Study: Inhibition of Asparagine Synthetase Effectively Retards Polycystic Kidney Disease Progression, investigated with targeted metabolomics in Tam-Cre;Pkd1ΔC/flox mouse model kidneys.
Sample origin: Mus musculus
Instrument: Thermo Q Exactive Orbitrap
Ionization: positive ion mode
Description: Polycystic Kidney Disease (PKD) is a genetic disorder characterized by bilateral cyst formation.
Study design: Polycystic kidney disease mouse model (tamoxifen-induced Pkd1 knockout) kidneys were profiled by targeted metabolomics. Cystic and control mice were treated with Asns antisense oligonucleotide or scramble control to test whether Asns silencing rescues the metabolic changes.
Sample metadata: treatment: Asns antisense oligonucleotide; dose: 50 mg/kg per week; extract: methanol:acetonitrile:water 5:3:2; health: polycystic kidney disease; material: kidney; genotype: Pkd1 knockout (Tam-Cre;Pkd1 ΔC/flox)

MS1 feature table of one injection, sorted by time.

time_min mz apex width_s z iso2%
2.20 455.385 1.4e5 1 - -
2.20 616.463 1.2e5 2 - -
2.20 263.081 1.1e5 1 - -
2.20 498.400 1.0e5 3 - -
2.20 436.766 5.8e4 6 - -
2.20 286.310 3.0e5 2 1 -
2.20 87.055 2.0e5 10 - -
2.20 297.076 1.2e5 2 - -
2.20 201.185 1.1e5 2 - -
2.20 542.426 8.7e4 4 - -
2.20 319.058 6.6e4 1 - -
2.20 459.329 6.0e4 4 - -
2.20 666.435 8.4e4 3 - -
2.20 637.468 7.9e4 4 - -
2.21 137.133 6.5e4 1 - -
2.21 281.295 1.9e5 3 - -
2.21 284.168 1.2e5 2 - -
2.21 454.374 9.8e4 3 - -
2.21 410.348 8.9e4 2 - -
2.21 90.008 8.4e4 2 - -
2.22 371.327 1.3e6 2 1 -
2.22 256.227 1.1e5 1 - -
2.22 268.264 7.8e4 2 - -
2.22 444.368 4.1e5 3 1 -
2.22 212.201 2.4e5 1 - -
2.23 242.284 1.5e6 3 1 -
2.23 544.406 6.0e4 2 - -
2.23 99.055 1.1e6 2 - -
2.23 191.143 2.1e5 2 - -
2.23 100.063 2.0e5 5 - -
2.23 117.066 1.5e5 6 - -
2.24 101.035 8.1e5 4 - -
2.24 456.353 1.2e5 1 - -
2.24 500.379 1.0e5 2 - -
2.24 183.080 9.8e4 1 - -
2.24 367.332 9.3e4 1 - -
2.24 452.358 6.6e4 4 - -
2.24 110.071 1.4e6 6 1 -
2.24 115.050 3.9e5 8 - -
2.24 99.092 2.2e5 8 - -
2.24 115.087 1.3e5 8 - -
2.24 212.616 9.7e4 1 - -
2.24 408.332 7.3e4 3 - -
2.24 307.188 6.1e4 1 - -
2.24 421.725 6.0e4 5 - -
2.24 195.123 5.8e4 10 - -
2.24 302.233 5.6e4 2 - -
2.25 219.095 3.8e5 1 - -
2.25 307.248 9.5e4 1 - -
2.25 71.060 6.2e4 6 - -
2.25 114.103 5.8e4 7 - -
2.25 209.154 9.8e4 3 - -
2.25 412.327 7.6e4 1 - -
2.25 329.230 7.4e4 1 - -
2.25 205.159 6.4e4 1 - -
2.25 393.330 6.3e4 2 - -
2.25 112.519 6.2e4 5 - -
2.25 402.358 6.7e5 3 1 -
2.25 430.748 6.3e5 26 1 -
2.25 788.523 6.1e5 8 1 -
2.25 740.523 6.0e5 14 1 -
2.25 772.528 5.3e5 12 1 17
2.25 476.373 2.7e5 2 1 -
2.25 674.505 1.2e5 2 - -
2.25 615.455 8.5e4 4 - -
2.25 368.301 7.8e4 2 - -
2.25 136.022 7.0e4 5 - -
2.25 856.583 6.7e4 5 - -
2.25 90.008 6.5e4 2 - -
2.25 324.274 6.0e4 1 - -
2.26 526.293 1.5e6 2 1 5
2.26 299.258 2.2e5 2 - -
2.26 281.247 1.4e5 1 - -
2.26 68.994 6.6e4 8 - -
2.26 123.079 5.3e5 1 - -
2.26 193.122 3.1e5 2 - -
2.26 100.040 2.2e5 5 - -
2.26 817.560 1.4e5 4 - -
2.26 408.293 9.9e4 2 - -
2.26 290.610 8.3e4 1 - -
2.26 162.090 7.2e4 3 - -
2.26 556.442 6.2e4 2 - -
2.26 100.059 5.8e4 5 - -
2.26 537.881 5.8e4 2 - -
2.27 167.070 1.4e6 1 1 -
2.27 179.093 6.8e5 3 1 -
2.27 274.184 2.4e5 2 - -
2.27 84.056 1.1e5 19 - -
2.27 422.732 1.1e5 3 - -
2.27 150.103 1.0e5 8 - -
2.27 178.134 7.0e4 2 - -
2.27 470.384 6.9e4 3 - -
2.27 189.113 6.3e4 4 - -
2.27 182.009 8.7e5 1 - -
2.27 90.008 1.0e5 2 - -
2.27 199.169 9.7e4 2 - -
2.27 163.991 8.1e4 14 - -
2.27 327.214 7.9e4 4 - -
2.27 408.257 7.3e4 4 - -
2.27 834.032 5.7e4 9 - -
2.28 244.227 8.8e5 1 - -
2.28 766.539 4.1e5 12 - -
2.28 515.366 2.5e5 1 2 -
2.28 206.096 2.5e5 1 - -
2.28 631.393 2.4e5 1 - -
2.28 91.054 2.3e5 3 - -
2.28 111.522 1.8e5 4 - -
2.28 83.083 1.5e5 2 - -
2.28 792.551 1.5e5 5 - -
2.28 537.379 1.5e5 1 - -
2.28 466.329 1.4e5 4 - -
2.28 711.477 1.3e5 2 - -
2.28 611.858 1.3e5 1 - -
2.28 593.442 9.5e4 4 - -
2.28 517.844 7.4e4 2 - -
2.28 512.416 7.4e4 3 - -
2.28 424.363 7.3e4 2 - -
2.28 194.140 7.1e4 5 - -
2.28 559.393 6.2e4 2 - -
2.28 399.348 6.1e4 4 - -
2.28 240.269 5.5e4 2 - -
2.28 609.379 2.9e5 1 2 -
2.28 818.062 1.3e5 4 - -
2.28 681.792 9.4e4 2 3 -
2.28 86.097 9.1e4 5 - -
2.28 468.390 7.0e4 2 - -
2.28 128.082 7.0e4 11 - -
2.28 397.333 6.5e4 2 - -
2.28 397.724 5.9e4 7 - -
2.28 696.466 5.6e4 2 3 -
2.29 565.353 5.4e5 2 2 -
2.29 587.366 3.6e5 2 2 -
2.29 493.353 2.5e5 2 2 -
2.29 589.844 2.0e5 1 2 -
2.29 382.316 1.5e5 4 - -
2.29 495.831 1.3e5 2 - -
2.29 321.263 1.2e5 3 - -
2.29 571.931 9.5e4 4 - -
2.29 669.102 7.2e4 2 - -
2.29 840.588 5.5e4 2 - -
2.29 471.340 3.2e5 2 2 -
2.29 473.818 1.8e5 2 2 -
2.29 338.290 1.5e5 3 - -
2.29 343.245 1.4e5 3 - -
2.29 667.116 1.0e5 2 - -
2.29 77.999 6.8e4 6 - -
2.29 88.112 6.0e4 8 - -
2.29 545.818 2.6e5 1 2 -
2.29 567.831 1.9e5 1 2 -
2.29 110.519 1.3e5 2 - -
2.29 118.050 9.2e4 1 - -
2.29 880.620 9.0e4 1 - -
2.29 833.530 6.8e4 6 - -
2.30 543.340 4.7e5 1 2 -
2.30 521.327 4.5e5 1 2 -
2.30 449.327 3.5e5 2 2 -
2.30 523.805 2.6e5 1 2 -
2.30 161.082 2.5e5 3 - -
2.30 451.805 2.4e5 1 2 -
2.30 767.542 2.1e5 10 - -
2.30 205.017 1.4e5 36 - -
2.30 111.522 1.4e5 5 - -
2.30 571.429 1.3e5 4 - -
2.30 836.594 1.2e5 1 1 -
2.30 638.100 1.2e5 1 3 -
2.30 255.232 1.2e5 3 - -
2.30 440.813 9.2e4 1 - -
2.30 176.093 8.7e4 2 - -
2.30 428.374 8.1e4 5 - -
2.30 652.441 8.0e4 2 3 -
2.30 68.993 7.7e4 2 - -
2.30 114.066 6.9e4 8 - -
2.30 181.108 6.1e4 10 - -
2.30 499.314 2.2e5 1 2 -
2.30 429.792 1.6e5 2 2 -
2.30 427.314 1.5e5 2 2 -
2.30 539.366 8.0e4 1 - -
2.30 738.507 6.7e4 8 - -
2.30 462.827 5.5e4 2 - -
2.31 501.792 2.3e5 1 - -
2.31 517.353 2.3e5 1 - -
2.31 936.568 1.8e5 1 - -
2.31 519.831 1.4e5 1 - -
2.31 792.570 1.4e5 2 - -
2.31 558.421 8.7e4 2 - -
2.31 594.073 7.9e4 1 - -
2.31 797.525 7.3e4 2 - -
2.31 178.068 7.2e4 1 - -
2.31 90.008 6.5e4 1 - -
2.32 748.544 2.5e5 2 1 -
2.32 497.818 2.0e5 1 - -
2.32 892.542 1.9e5 2 1 -
2.32 514.395 1.3e5 1 - -
2.32 297.242 9.0e4 2 - -
2.32 854.546 7.2e4 1 - -
2.32 623.090 6.8e4 3 3 -
2.32 704.516 3.7e5 2 1 -
2.32 495.340 3.3e5 1 2 -
2.32 848.516 2.9e5 1 1 -
2.32 432.199 2.0e5 1 - -
2.32 709.471 1.8e5 2 - -
2.32 810.521 1.5e5 1 - -
2.32 470.369 1.5e5 1 - -
2.32 579.064 9.0e4 2 3 -
2.32 815.477 8.6e4 1 - -
2.32 608.414 8.5e4 3 3 -
2.32 753.497 7.6e4 2 - -
2.32 610.067 6.9e4 1 3 -
2.32 179.129 6.6e4 4 - -
2.32 162.090 6.3e4 2 - -
2.33 87.092 1.2e6 1 - -
2.33 97.076 1.1e6 2 - -
2.33 126.103 8.4e5 5 - -
2.33 111.092 8.0e5 1 - -
2.33 128.118 6.9e5 2 - -
2.33 473.327 5.7e5 1 2 -
2.33 112.087 5.4e5 1 - -
2.33 722.469 5.1e5 2 1 -
2.33 475.805 4.0e5 1 2 -
2.33 136.087 3.8e5 2 - -
2.33 766.495 3.1e5 1 1 -
2.33 138.103 2.6e5 3 - -
2.33 771.450 1.8e5 1 - -
2.33 120.056 1.5e5 2 - -
2.33 101.108 1.3e5 1 - -
2.33 853.471 1.2e5 1 - -
2.33 524.275 1.2e5 2 - -
2.33 140.118 1.2e5 1 - -
2.33 125.107 1.1e5 6 - -
2.33 928.620 9.7e4 1 - -
2.33 271.227 9.7e4 2 - -
2.33 124.051 8.9e4 3 - -
2.33 127.087 8.3e4 8 - -
2.33 581.050 8.2e4 2 - -
2.33 549.918 7.5e4 4 - -
2.33 431.298 7.4e4 2 - -
2.33 169.145 7.1e4 8 - -
2.33 429.750 6.4e4 4 - -
2.33 593.739 6.4e4 2 - -
2.33 149.095 6.2e4 3 - -
2.33 453.792 5.5e5 1 2 -
2.33 660.489 4.5e5 2 1 -
2.33 804.489 3.5e5 1 1 -
2.33 451.314 3.3e5 1 - -
2.33 727.424 2.1e5 2 1 -
2.33 665.445 1.6e5 2 - -
2.33 456.269 1.3e5 1 - -
2.33 889.550 1.2e5 1 - -
2.33 426.343 1.2e5 2 - -
2.33 809.445 1.1e5 1 - -
2.33 278.610 9.6e4 2 - -
2.33 564.388 7.9e4 2 - -
2.34 634.416 1.1e6 2 1 8
2.34 526.293 8.7e5 3 1 -
2.34 678.442 7.3e5 2 1 -
2.34 452.373 4.6e5 4 1 -
2.34 760.463 4.1e5 1 1 -
2.34 884.594 3.9e5 1 1 -
2.34 683.398 3.1e5 2 1 -
2.34 209.154 2.2e5 1 - -
2.34 387.272 1.2e5 4 - -
2.34 765.419 1.1e5 1 - -
2.34 243.135 1.0e5 1 - -
2.34 373.351 6.1e4 4 - -
2.34 502.338 1.4e6 1 1 -
2.34 546.364 1.4e6 2 1 6
2.34 590.390 1.3e6 2 1 8
2.34 840.568 8.5e5 1 1 -
2.34 458.311 8.1e5 2 1 -
2.34 616.463 6.0e5 2 1 -
2.34 639.372 4.5e5 2 1 -
2.34 845.524 3.3e5 1 - -
2.34 621.419 1.9e5 2 - -
2.34 817.472 1.3e5 1 - -
2.34 286.310 1.3e5 5 - -
2.34 549.416 1.1e5 3 - -
2.34 747.151 9.9e4 2 - -
2.34 90.008 8.6e4 1 - -
2.34 760.175 8.2e4 2 - -
2.34 774.850 7.9e4 2 - -
2.34 467.102 7.2e4 6 - -
2.34 65.599 6.1e4 1 - -
2.34 463.267 1.3e6 2 1 -
2.34 507.293 9.2e5 2 1 -
2.34 551.319 7.9e5 2 1 -
2.34 801.497 7.1e5 1 1 -
2.34 572.437 6.2e5 2 1 -
2.34 595.345 5.9e5 2 1 -
2.34 419.241 4.9e5 2 1 -
2.34 414.285 4.5e5 1 1 -
2.34 716.437 3.7e5 1 1 -
2.34 577.392 2.1e5 2 - -
2.34 300.290 1.7e5 2 - -
2.34 721.393 1.2e5 1 1 -
2.34 375.214 1.1e5 1 - -
2.34 486.343 9.2e4 1 - -
2.34 745.166 7.3e4 1 3 -
2.35 267.172 4.9e5 1 - -
2.35 672.411 3.0e5 1 1 -
2.35 773.445 2.3e5 1 - -
2.35 533.366 2.2e5 2 - -
2.35 716.483 9.6e4 2 - -
2.35 677.366 9.5e4 1 - -
2.35 530.369 9.5e4 1 - -
2.35 730.490 7.9e4 3 3 -
2.35 551.894 6.0e4 2 - -
2.35 757.471 1.1e6 1 1 -
2.35 528.411 6.3e5 2 1 -
2.35 235.169 3.4e5 1 - -
2.35 701.473 1.6e5 2 - -
2.35 702.791 1.2e5 3 - -
2.35 575.627 6.7e4 4 - -
2.36 484.384 8.6e5 2 1 -
2.36 200.201 4.3e5 1 - -
2.36 78.722 4.1e5 1 - -
2.36 729.419 4.1e5 1 1 -
2.36 628.385 2.7e5 1 - -
2.36 372.347 2.6e5 4 - -
2.36 736.521 2.0e5 1 - -
2.36 489.340 2.0e5 2 1 -
2.36 715.814 1.3e5 2 3 -
2.36 527.403 1.1e5 3 - -
2.36 584.358 1.1e5 1 - -
2.36 732.142 8.4e4 2 3 -
2.36 554.288 8.0e4 2 - -
2.36 717.466 5.9e4 2 3 -
2.36 529.881 5.8e4 4 - -
2.36 440.358 1.0e6 2 1 -
2.36 73.830 5.5e5 1 - -
2.36 445.314 5.4e5 2 1 -
2.36 685.393 4.7e5 1 1 -
2.36 198.185 3.2e5 1 - -
2.36 692.495 2.9e5 1 1 -
2.36 160.112 2.6e5 3 3 -
2.36 417.345 2.5e5 1 1 -
2.36 647.437 2.2e5 1 - -
2.36 73.941 2.0e5 1 - -
2.36 688.116 1.7e5 2 3 -
2.36 686.464 1.6e5 2 3 -
2.36 74.380 1.5e5 1 - -
2.36 468.390 8.7e4 1 - -
2.36 701.808 8.7e4 3 - -
2.36 423.331 7.7e4 1 - -
2.36 414.358 7.3e4 7 - -
2.36 152.995 5.9e4 2 - -
2.37 239.664 9.5e5 4 2 -
2.37 379.305 3.9e5 2 1 -
2.37 162.104 3.9e5 2 - -
2.37 424.363 3.3e5 2 - -
2.37 701.139 1.4e5 3 - -
2.37 703.125 1.3e5 3 - -
2.37 365.136 1.3e5 1 - -
2.37 173.788 9.5e4 3 - -
2.37 68.938 6.8e5 2 - -
2.37 641.366 4.7e5 2 1 -
2.37 648.468 3.3e5 2 1 -
2.37 69.049 2.5e5 1 - -
2.37 603.410 2.3e5 1 - -
2.37 69.488 1.9e5 1 - -
2.37 673.440 1.4e5 3 3 -
2.37 672.457 9.1e4 4 - -
2.37 422.348 9.0e4 4 - -
2.38 90.008 8.5e4 2 - -
2.38 687.132 8.2e4 2 - -
2.38 417.261 5.6e4 1 - -
2.38 308.280 1.5e6 2 1 -
2.38 291.253 1.2e6 2 1 -
2.38 380.337 9.8e5 2 1 -
2.38 597.340 9.4e5 1 1 -
2.38 604.442 7.1e5 1 1 -
2.38 559.384 4.5e5 1 1 -
2.38 336.311 2.9e5 2 - -
2.38 378.321 2.7e5 2 - -
2.38 334.295 2.1e5 1 - -
2.38 175.098 1.9e5 3 - -
2.38 373.235 1.5e5 2 - -
2.38 658.764 1.3e5 2 3 -
2.38 657.113 1.2e5 3 - -
2.38 124.051 1.1e5 4 - -
2.38 269.209 1.0e5 1 - -
2.38 671.788 9.0e4 3 - -
2.38 553.314 1.3e6 1 1 -
2.38 515.358 8.0e5 1 1 -
2.38 122.071 6.2e5 2 - -
2.38 558.400 4.2e5 1 1 -
2.38 98.071 3.6e5 1 - -
2.38 149.082 3.5e5 3 - -
2.38 114.074 3.0e5 4 - -
2.38 644.089 2.5e5 2 3 -
2.38 70.065 2.1e5 3 - -
2.38 627.762 2.0e5 2 3 -
2.38 642.437 1.7e5 2 3 -
2.38 72.044 1.7e5 5 - -
2.38 200.093 1.5e5 4 - -
2.38 108.056 1.4e5 1 - -
2.38 135.079 1.4e5 7 - -
2.38 121.064 1.4e5 6 - -
2.38 674.109 1.3e5 2 - -
2.38 137.082 1.3e5 4 - -
2.38 629.413 1.3e5 3 3 -
